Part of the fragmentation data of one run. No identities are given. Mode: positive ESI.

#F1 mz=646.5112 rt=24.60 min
594.561	2.5
594.467	4.5
593.584	5.7
593.485	7.4
551.470	4.7
535.451	4.1
534.461	40.2
533.458	100.0
372.273	3.4
371.284	14.4
357.266	9.3
330.262	3.6
329.269	16.8
316.254	2.6
315.253	18.1
312.256	18.9
311.255	96.4
298.247	24.6
297.242	91.3
255.235	7.3
242.215	2.9
241.225	6.3
237.218	8.5
235.204	3.2
223.206	9.0
219.211	3.4
205.206	3.9
103.040	3.7

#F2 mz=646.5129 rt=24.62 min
594.480	4.8
593.475	5.6
551.451	3.6
535.471	8.0
534.461	35.9
533.454	79.2
372.275	9.6
371.285	26.3
358.271	3.3
357.336	4.0
357.260	9.9
330.270	5.2
329.269	14.4
316.258	5.5
315.254	26.5
313.265	4.7
312.261	24.5
311.257	100.0
298.248	17.6
297.243	92.3
255.232	10.4
242.224	3.3
241.217	8.3
238.222	3.8
237.219	8.4
236.208	3.6
223.207	5.8
205.232	3.8

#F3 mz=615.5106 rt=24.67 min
579.484	6.7
562.489	17.5
561.485	33.5
345.289	5.1
344.289	12.5
343.284	34.6
339.286	17.9
330.269	11.0
329.268	55.9
326.316	14.5
326.276	18.1
325.274	100.0
313.293	6.8
312.255	19.5
311.258	96.3
297.240	17.1
269.247	8.0
255.225	9.4
251.238	15.1
237.219	23.5
233.226	6.6
219.209	11.1
200.176	5.4
149.132	11.2
137.131	8.3
121.101	5.2
107.086	6.8
103.039	13.4

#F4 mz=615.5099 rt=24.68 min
562.618	6.9
562.495	15.6
561.483	33.1
344.289	15.2
343.285	36.9
340.291	5.7
339.288	18.2
330.264	5.8
329.265	45.4
326.283	16.8
325.271	81.3
316.238	5.6
315.254	8.7
312.260	25.4
311.256	100.0
297.241	14.6
255.230	17.1
252.233	7.0
251.238	20.1
241.213	5.8
238.225	7.9
237.216	21.1
233.225	9.1
219.210	11.1
171.167	6.3
135.110	5.8
121.101	7.3
103.037	15.9

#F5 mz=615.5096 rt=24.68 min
562.488	12.6
561.483	23.1
357.299	5.3
344.285	6.4
343.286	33.5
340.285	3.9
339.278	14.6
331.282	4.0
330.275	11.0
329.268	35.8
327.282	6.4
326.278	12.3
325.275	100.0
315.251	7.6
312.265	20.8
311.259	92.8
297.239	18.2
283.258	3.9
269.252	10.7
255.239	8.3
251.233	23.4
247.240	4.1
238.238	4.7
237.220	14.3
233.217	4.3
219.205	9.2
103.039	12.0
95.087	7.4

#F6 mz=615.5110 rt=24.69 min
563.489	4.7
562.495	8.8
561.500	23.3
357.302	5.5
344.289	10.2
343.280	40.1
340.301	5.2
339.286	13.4
330.270	7.9
329.269	41.2
327.278	5.2
326.277	25.3
325.364	5.7
325.273	83.7
315.248	10.1
313.264	4.2
312.263	17.6
311.257	100.0
297.241	15.5
269.244	10.9
255.244	8.7
251.233	20.0
237.220	13.5
233.228	9.2
169.153	4.8
167.143	4.6
125.098	4.2
103.040	15.6

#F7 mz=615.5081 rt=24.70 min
562.493	14.8
561.540	18.0
561.475	32.5
344.289	10.9
343.282	35.6
339.286	17.1
330.272	7.8
329.352	7.1
329.270	54.1
326.278	14.9
325.271	83.8
316.253	5.2
315.256	7.6
313.271	5.5
312.260	16.5
311.259	100.0
298.259	5.3
297.241	17.7
269.242	9.5
255.230	9.0
251.235	19.8
237.222	22.2
233.228	8.4
219.205	8.1
153.128	4.8
123.118	5.3
121.099	15.2
103.038	16.9

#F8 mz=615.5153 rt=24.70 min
562.479	16.2
561.545	19.4
561.483	28.7
357.363	6.6
357.286	6.9
344.295	5.6
343.285	35.9
339.287	15.1
330.265	7.6
329.271	47.1
326.279	22.4
325.377	9.9
325.273	100.0
315.256	11.4
312.266	20.7
311.255	89.9
297.242	24.1
269.247	12.3
265.243	6.9
255.237	11.5
251.235	23.8
237.223	22.8
219.208	6.2
135.122	5.1
123.120	7.0
121.106	4.5
103.041	13.1
81.067	5.4

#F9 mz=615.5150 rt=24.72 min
583.402	7.1
562.485	11.1
561.482	28.0
357.291	15.9
344.293	10.4
343.284	51.3
340.271	8.4
339.285	15.1
330.268	17.4
329.267	61.4
327.276	7.7
326.284	32.9
325.273	100.0
315.248	16.3
312.255	20.2
311.254	83.1
297.246	17.3
269.252	15.2
265.255	13.3
256.227	8.5
255.232	10.1
251.234	42.4
237.216	13.0
233.220	6.2
219.206	10.5
199.162	6.1
103.040	10.3
81.072	9.9

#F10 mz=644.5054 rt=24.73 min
607.495	5.9
550.495	6.0
549.456	21.1
547.469	16.0
533.447	22.3
372.281	5.6
371.277	15.0
355.266	8.3
354.274	19.2
353.266	100.0
329.269	11.8
327.257	11.4
315.255	13.9
313.244	12.0
312.253	17.6
311.257	56.5
298.239	9.1
297.243	57.7
255.230	5.5
253.228	9.2
239.193	5.6
237.221	19.2
235.205	6.7
219.212	5.9
217.187	8.1
204.190	6.6
137.130	7.7
117.055	20.1

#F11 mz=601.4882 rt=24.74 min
330.271	10.5
329.266	40.1
323.220	4.1
312.278	6.2
311.253	21.5
256.265	6.0
256.233	6.3
255.230	36.0
238.221	17.7
237.221	100.0
220.232	5.1
219.210	23.8
185.152	6.5
163.153	4.2
149.128	8.5
139.111	7.9
135.117	9.2
129.061	4.2
121.102	6.0
107.083	6.7
95.085	4.7
83.082	6.3

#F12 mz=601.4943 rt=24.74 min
583.518	6.0
565.485	3.9
330.268	12.7
329.267	60.1
312.256	9.1
311.254	43.3
256.259	11.2
255.231	64.4
238.223	14.1
237.220	100.0
220.214	13.2
219.212	33.8
185.153	4.0
177.150	4.0
155.148	3.4
149.129	4.5
143.110	3.6
141.125	5.6
137.132	4.8
135.116	13.3
125.088	5.3
123.119	5.0
121.102	18.9
111.077	4.7
97.054	4.0
89.061	3.8
81.069	5.0
71.090	4.2

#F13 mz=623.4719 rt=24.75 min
621.476	100.0
351.247	64.8
79.051	59.1

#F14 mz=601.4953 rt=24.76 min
583.488	3.7
565.477	2.7
330.277	11.9
329.270	40.7
312.268	6.4
311.255	26.7
256.234	7.1
255.233	57.7
238.224	18.0
237.220	100.0
220.216	9.8
219.211	33.4
185.152	2.3
171.133	3.8
163.147	2.6
157.120	2.7
153.126	3.2
149.138	3.1
137.131	5.4
135.115	5.7
129.088	2.9
123.117	4.7
121.102	6.8
109.099	3.1
97.099	5.8
85.101	3.8
81.070	9.4
71.086	3.9

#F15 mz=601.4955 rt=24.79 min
584.503	2.6
583.489	3.7
330.266	11.8
329.268	47.5
312.268	3.7
311.257	24.6
256.233	12.8
255.232	55.3
238.226	19.1
237.222	100.0
220.211	7.8
219.211	33.9
171.139	3.1
167.141	2.6
149.132	3.7
141.162	2.3
139.111	3.0
137.133	3.1
135.120	5.9
129.090	2.5
123.117	7.1
121.103	8.3
115.073	2.6
99.121	2.5
97.102	2.4
95.084	3.2
83.085	2.9
81.070	2.9

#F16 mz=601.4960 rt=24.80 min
584.488	4.0
583.497	5.0
330.270	7.9
329.265	58.3
312.260	5.2
311.258	24.7
256.234	9.2
255.232	49.9
239.225	3.3
238.226	23.6
237.221	100.0
220.216	4.3
219.211	34.4
171.139	3.9
167.142	3.5
153.164	2.6
153.129	4.5
149.130	3.6
143.106	3.5
137.134	3.9
135.114	9.1
129.088	2.8
125.098	3.1
123.118	7.2
121.101	9.2
109.100	4.5
107.084	3.8
97.101	3.9

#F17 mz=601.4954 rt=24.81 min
583.493	3.2
330.274	12.7
329.270	45.4
312.262	4.7
311.262	21.4
256.231	10.4
255.233	50.4
238.222	16.4
237.222	100.0
220.212	6.0
219.211	29.4
185.155	2.7
171.139	3.3
167.142	3.6
163.145	4.0
157.119	3.7
149.136	5.4
139.112	4.1
137.133	4.9
135.118	6.5
125.092	3.8
123.116	5.4
121.102	7.4
109.106	3.0
107.081	3.5
95.084	4.3
71.086	2.5
69.071	2.5

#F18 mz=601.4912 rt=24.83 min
583.499	2.7
330.276	8.7
329.408	2.5
329.268	45.4
312.268	4.7
311.259	26.3
256.233	11.8
255.231	53.5
238.224	24.8
237.222	100.0
220.214	5.4
219.210	36.4
199.168	4.0
185.160	3.2
163.144	3.7
153.127	2.9
149.131	7.5
143.111	3.9
137.131	5.6
135.117	8.2
123.116	4.0
121.098	5.1
115.074	3.5
109.101	3.0
97.104	2.8
97.062	3.4
95.083	3.4
85.100	2.5

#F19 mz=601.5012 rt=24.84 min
330.276	15.0
329.268	59.7
312.261	6.4
311.257	28.5
256.233	8.6
255.232	53.6
238.222	23.4
237.221	100.0
220.215	4.9
219.212	46.4
199.174	3.6
171.138	3.6
163.165	3.1
157.128	3.1
153.125	3.3
149.123	3.4
143.105	4.5
139.120	5.3
137.133	7.4
135.121	5.5
123.120	6.4
121.103	6.2
115.108	3.2
109.104	3.8
95.081	5.8
81.069	5.3
71.085	4.0
69.068	3.4

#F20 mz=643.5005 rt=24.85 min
641.436	4.4
608.508	4.4
607.499	6.2
549.469	9.3
548.487	16.6
547.478	35.7
371.276	9.9
354.272	17.4
353.270	56.7
332.266	4.9
330.244	4.6
329.271	14.2
313.275	6.6
312.263	16.2
311.256	100.0
255.272	5.0
255.236	4.4
237.222	9.9
117.055	24.6

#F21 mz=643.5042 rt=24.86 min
641.252	3.4
625.497	5.2
607.472	4.1
551.477	3.2
549.491	6.3
549.425	3.4
548.464	17.2
547.470	52.1
392.427	4.1
371.279	10.0
355.273	5.8
354.268	18.5
353.269	70.6
330.283	5.2
329.269	16.1
315.249	3.4
313.255	4.1
312.260	22.8
311.258	100.0
256.239	3.2
255.228	8.3
238.223	3.3
237.219	13.1
219.209	5.2
144.090	3.9
117.054	23.9
111.079	3.2

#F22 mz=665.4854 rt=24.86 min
663.484	100.0
393.260	32.4
311.272	33.8

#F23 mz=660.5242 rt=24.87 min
607.474	7.0
549.471	5.6
548.488	24.2
547.469	49.5
546.456	6.6
372.290	3.6
371.270	5.7
354.273	10.1
353.274	27.1
329.274	6.0
327.249	7.0
313.306	3.7
313.260	11.6
312.261	16.6
311.257	100.0
237.251	5.2
237.218	6.8
219.219	4.1
117.057	20.6

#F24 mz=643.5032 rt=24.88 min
625.501	3.5
608.513	5.0
607.508	4.4
565.490	4.2
549.571	2.6
549.473	4.6
548.480	23.2
547.472	51.8
372.277	2.3
371.277	5.2
355.275	3.6
354.270	22.5
353.268	71.7
330.271	3.9
329.271	12.5
313.240	2.5
312.258	18.5
311.258	100.0
297.239	3.0
255.233	5.6
238.217	5.3
237.224	14.4
235.208	3.1
219.208	3.2
139.110	2.5
135.064	2.7
117.055	31.7
101.074	2.5

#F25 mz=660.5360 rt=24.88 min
608.486	4.5
607.492	10.1
565.479	4.6
563.447	3.6
549.477	10.7
548.558	6.7
548.471	27.4
547.632	3.5
547.475	62.9
547.299	3.3
373.992	2.9
371.278	8.3
354.279	12.9
353.271	52.2
330.273	6.4
329.276	12.2
327.246	3.5
325.304	2.9
319.243	2.9
312.261	23.8
311.258	100.0
255.227	8.5
237.224	7.4
219.214	4.6
149.130	2.8
117.055	10.3
97.099	2.9

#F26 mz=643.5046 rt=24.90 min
625.501	2.1
608.505	2.1
607.489	3.7
549.552	2.1
549.477	4.6
548.470	24.9
547.471	54.0
371.287	3.1
354.268	16.6
353.270	50.8
329.269	11.2
313.256	2.5
312.261	19.0
311.256	100.0
255.228	3.3
238.225	2.1
237.222	13.6
219.212	3.9
117.055	26.2

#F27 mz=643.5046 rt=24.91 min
625.493	2.2
607.485	3.5
565.487	3.3
549.474	5.3
548.473	24.3
547.471	45.1
371.279	3.2
354.272	9.6
353.267	45.7
330.273	2.6
329.264	10.4
312.260	18.5
311.258	100.0
255.237	2.2
238.225	2.5
237.221	12.9
219.208	5.0
118.057	2.1
117.054	13.6

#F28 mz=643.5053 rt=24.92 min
625.508	3.0
608.492	2.5
607.505	3.0
565.479	4.0
549.478	5.8
548.474	25.4
547.472	60.5
371.288	6.2
354.274	9.9
353.267	32.0
330.277	2.7
329.268	10.6
313.269	2.1
312.262	22.1
311.257	100.0
255.231	4.5
238.221	3.3
237.221	13.2
219.212	4.5
117.054	14.2

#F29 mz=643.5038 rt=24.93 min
608.509	2.5
607.509	3.7
565.473	3.2
549.471	5.8
548.475	24.0
547.470	55.7
371.285	4.1
354.271	6.4
353.268	32.0
330.269	3.2
329.268	15.4
313.260	2.8
312.261	20.0
311.257	100.0
255.228	3.4
238.225	2.1
237.220	13.1
219.212	4.2
117.055	9.8

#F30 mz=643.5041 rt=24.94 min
625.497	2.1
608.507	2.1
607.512	3.8
565.477	2.8
549.473	3.5
548.474	21.8
547.473	60.1
371.276	5.2
354.271	5.6
353.271	23.8
329.266	12.8
312.260	21.0
311.258	100.0
255.227	4.6
237.219	12.7
219.214	4.2
117.055	8.9

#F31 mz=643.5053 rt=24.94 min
625.505	2.0
565.478	2.5
549.476	3.2
548.472	20.5
547.471	56.8
371.278	5.4
354.270	5.2
353.267	22.9
330.277	3.2
329.269	13.3
313.263	2.6
312.259	17.9
311.257	100.0
255.233	3.5
237.223	9.0
219.211	4.3
117.055	6.2

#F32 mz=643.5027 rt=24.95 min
607.498	4.2
565.481	2.4
549.484	3.2
548.474	19.4
547.470	43.7
371.284	5.0
354.274	3.2
353.271	21.3
330.279	2.4
329.266	12.8
313.258	4.3
312.262	21.3
311.258	100.0
255.233	3.2
237.219	10.8
219.215	3.3
135.115	2.6
121.100	2.2
117.053	5.5

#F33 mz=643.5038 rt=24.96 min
607.480	3.6
549.476	3.0
548.471	20.1
547.469	47.9
371.280	7.3
354.269	5.1
353.268	11.7
330.268	3.3
329.266	16.8
312.261	19.5
311.257	100.0
255.232	2.1
237.221	9.9
219.213	3.8
117.055	3.1

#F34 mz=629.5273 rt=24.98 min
593.597	4.8
593.510	9.5
577.523	6.6
577.440	5.8
576.509	38.1
575.503	79.3
358.301	7.0
357.344	9.9
357.295	20.5
340.289	21.3
339.286	100.0
329.270	11.4
312.258	14.7
311.260	62.4
255.229	6.8
238.252	5.1
238.220	5.2
237.268	8.3
237.221	9.2
219.206	5.5
191.186	4.9
135.116	6.0
121.100	10.2

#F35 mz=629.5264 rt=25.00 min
593.508	6.7
577.517	6.7
576.507	27.0
575.498	91.5
358.297	6.4
357.300	18.1
340.287	18.5
339.288	100.0
329.315	6.8
329.267	15.5
325.362	4.8
312.342	5.5
312.262	12.4
311.259	76.6
297.244	5.5
265.256	11.5
255.233	7.2
251.211	5.5
247.239	5.4
241.224	5.6
237.230	10.5
219.216	6.6
109.094	5.8

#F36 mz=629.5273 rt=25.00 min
593.913	5.8
593.517	6.6
577.507	6.7
576.671	5.7
576.506	44.4
575.506	95.3
575.065	6.0
359.319	5.6
358.353	7.4
357.296	18.1
340.289	20.1
339.288	100.0
329.394	5.3
329.263	11.2
325.268	5.1
313.263	5.8
312.264	17.7
311.259	90.1
283.265	8.0
266.282	8.2
265.250	12.4
256.229	6.5
255.228	17.6
247.237	5.9
237.226	10.5
219.207	10.9
167.175	5.0
89.060	6.4

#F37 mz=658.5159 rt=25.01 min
607.517	2.3
565.478	3.5
564.468	4.6
563.474	6.7
548.474	10.1
547.475	31.5
372.293	2.1
371.276	7.9
353.272	2.9
339.292	2.0
330.275	4.0
329.269	18.1
328.257	3.6
327.251	9.5
312.262	12.6
311.258	100.0
255.230	3.5
253.231	2.5
237.218	7.3
235.203	2.8
219.211	2.1
123.132	2.2

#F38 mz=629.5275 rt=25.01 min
594.501	7.3
593.497	8.8
577.500	10.0
576.509	27.2
575.502	81.8
359.314	5.9
358.314	7.7
357.296	27.2
340.290	33.5
339.290	100.0
330.308	6.1
329.269	15.9
325.298	5.8
312.257	13.8
311.253	86.5
266.256	6.7
265.251	14.8
263.129	5.4
256.242	8.0
255.227	6.4
247.242	7.0
237.221	16.7
219.209	8.1

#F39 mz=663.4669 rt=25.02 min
663.476	100.0
549.524	6.8
549.473	12.5
548.473	17.9
372.300	5.3
371.269	12.9
331.325	5.3
330.261	9.2
329.276	5.4
313.266	7.5
312.255	38.7
311.256	39.2
255.235	6.1
237.216	5.4

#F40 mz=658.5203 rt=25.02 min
646.345	2.2
623.474	2.4
607.507	2.1
565.473	4.7
564.556	3.1
564.467	11.4
563.464	18.1
548.490	8.3
547.474	36.6
462.872	2.2
372.294	2.6
371.281	16.7
353.289	3.6
330.280	2.0
329.265	17.4
328.253	4.7
327.253	26.5
312.259	14.2
311.256	100.0
309.690	2.1
255.235	4.6
253.228	3.4
237.219	8.2
235.206	2.7
219.212	2.5
127.146	2.2
81.071	2.2

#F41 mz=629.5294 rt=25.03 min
593.510	5.3
577.531	9.3
577.486	5.8
576.503	27.0
575.662	8.8
575.499	54.0
357.295	27.7
340.294	26.6
339.287	100.0
329.341	7.0
329.272	15.5
312.268	24.8
311.259	84.3
297.239	7.1
265.258	10.3
256.213	5.2
238.230	5.6
237.226	9.7
121.103	7.0
109.106	5.1

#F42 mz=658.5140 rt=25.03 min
623.501	2.4
607.516	2.3
565.482	2.9
564.476	9.6
563.461	22.7
548.477	8.5
547.470	34.8
372.281	2.5
371.326	3.9
371.274	7.9
329.266	19.2
328.250	6.9
327.252	36.6
325.272	2.4
312.258	11.4
311.256	100.0
255.232	5.2
253.214	4.0
237.224	6.5
235.213	2.2
131.168	2.4

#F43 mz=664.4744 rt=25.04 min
664.482	100.0
603.455	12.1
550.481	8.4
549.480	8.5
313.275	8.4
312.262	12.5
311.253	12.4

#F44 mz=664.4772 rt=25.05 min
664.479	100.0
609.518	9.1
605.516	10.6
605.456	11.4
549.471	15.8
313.272	9.5
312.264	24.2
258.109	10.1

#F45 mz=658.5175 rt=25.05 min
607.505	3.5
582.477	2.1
564.466	12.6
563.647	3.1
563.472	16.3
548.470	12.6
547.470	47.9
459.412	2.2
372.277	2.6
371.281	12.3
353.302	3.3
353.262	3.4
330.307	2.9
330.260	2.3
329.265	13.3
328.252	7.3
327.251	24.0
312.260	9.8
311.258	100.0
297.234	2.8
255.226	6.9
253.215	3.5
237.217	7.0
235.204	3.0
219.206	2.2
207.226	2.6

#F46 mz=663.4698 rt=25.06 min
605.462	14.2
549.477	36.3
548.472	100.0
411.490	15.7
372.283	38.9
371.277	19.5
330.274	31.1
329.271	15.7
313.263	39.5
312.264	68.6
311.266	64.2
237.216	20.9
126.065	15.4
109.095	14.5

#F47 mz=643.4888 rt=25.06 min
607.492	4.0
549.471	3.1
548.472	16.3
547.473	44.0
372.281	2.8
371.280	14.2
330.285	3.2
329.268	15.9
312.260	20.1
311.257	100.0
255.230	4.0
238.223	3.9
237.221	11.8
219.214	4.2

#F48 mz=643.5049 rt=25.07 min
607.508	2.3
549.473	3.4
548.475	18.8
547.472	43.5
372.281	2.5
371.282	9.1
330.270	2.8
329.266	15.2
313.267	3.0
312.259	22.8
311.258	100.0
255.234	4.4
237.223	12.3
219.212	3.7

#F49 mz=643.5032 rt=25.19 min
607.500	2.3
565.468	2.4
549.477	3.0
548.497	7.1
547.468	26.6
371.278	19.5
330.269	6.0
329.271	19.9
312.261	24.0
311.256	100.0
255.231	4.8
238.227	2.6
237.219	7.5
219.221	4.9
192.810	2.3
187.200	3.1
129.054	2.6
114.154	2.5
85.111	2.3

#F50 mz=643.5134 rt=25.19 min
607.460	2.3
549.494	2.5
548.489	4.8
547.467	16.4
444.141	2.3
378.118	2.3
372.278	4.1
371.274	22.6
330.268	7.0
329.269	19.8
312.263	14.2
311.257	100.0
256.236	2.5
255.232	3.7
237.220	10.7
220.217	2.3
219.206	7.4
107.086	2.1

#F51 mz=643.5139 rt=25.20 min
548.469	4.5
547.469	22.4
371.283	20.3
330.272	2.7
329.271	20.5
312.261	30.4
311.260	100.0
256.242	2.4
255.242	4.6
238.218	5.3
237.221	7.2
219.216	2.9
123.116	2.5
121.099	2.8
103.037	3.3

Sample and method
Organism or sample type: Glycocystis beckeri
MS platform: micrOTOF-Q II
Material: leaf extract
Setting: southwestern temperate
Phylogenetic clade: ag
Data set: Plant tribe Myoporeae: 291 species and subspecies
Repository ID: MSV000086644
